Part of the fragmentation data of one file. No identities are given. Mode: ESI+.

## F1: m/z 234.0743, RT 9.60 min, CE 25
mass/charge Height
84.9600 26
164.9989 8
188.0709 8
195.9099 12
205.9996 7
210.9513 23
211.0044 16
216.0644 14
216.1128 7
234.0746 100

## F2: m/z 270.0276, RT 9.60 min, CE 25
mass/charge Height
131.0004 82
143.0004 32
157.0161 14
174.9902 26
185.0110 100
185.0485 12
186.9905 11
203.0214 15
247.0117 25
265.0750 18

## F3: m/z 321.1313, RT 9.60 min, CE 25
mass/charge Height
70.0652 16
145.0648 7
218.1373 11
233.0700 13
241.0449 15
241.0752 14
261.0244 7
277.0963 22
303.1420 6
321.1320 100

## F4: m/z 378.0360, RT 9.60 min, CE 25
mass/charge Height
176.9698 6
177.9674 29
186.0082 7
198.0089 4
200.0246 44
202.0853 7
204.0189 14
243.0167 5
244.0144 100
262.0251 19

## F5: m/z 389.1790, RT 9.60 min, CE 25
mass/charge Height
107.0857 1
177.1277 2
213.1092 3
215.1021 1
233.1691 1
244.9795 1
288.0048 1
318.3300 1
379.8355 1
389.1783 100

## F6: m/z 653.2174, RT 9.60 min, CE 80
mass/charge Height
121.0588 4
178.2278 8
197.0936 100
215.1060 4
288.1375 4
329.0723 5
384.2063 5
457.1559 4
492.7310 5

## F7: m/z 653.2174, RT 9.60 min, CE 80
mass/charge Height
56.9648 5
70.0652 5
114.0735 5
173.0597 5
197.0937 100
215.1064 6
291.1963 5
353.4279 5
433.3542 5
575.0499 5

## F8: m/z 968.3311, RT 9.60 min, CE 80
mass/charge Height
197.0936 100

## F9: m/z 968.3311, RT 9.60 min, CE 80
mass/charge Height
197.0937 100

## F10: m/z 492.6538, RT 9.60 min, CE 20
mass/charge Height
178.2150 7
236.1650 36
316.1219 100
317.1259 13
335.0980 7
344.1010 12
354.0690 37
372.0796 93
373.0827 17
492.6529 22

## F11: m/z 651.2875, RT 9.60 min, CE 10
mass/charge Height
274.0919 100
275.0957 4
292.1026 43
403.2065 5
500.2382 8
554.2558 22
554.5886 14
604.3062 8
604.8055 5
651.2864 17

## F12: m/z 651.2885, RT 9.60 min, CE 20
mass/charge Height
167.0337 13
197.0445 11
215.0543 5
256.0808 8
274.0923 100
275.0955 7
292.1026 19
604.3060 19
604.8091 6
605.3116 4

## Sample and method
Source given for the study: Homo sapiens
Project: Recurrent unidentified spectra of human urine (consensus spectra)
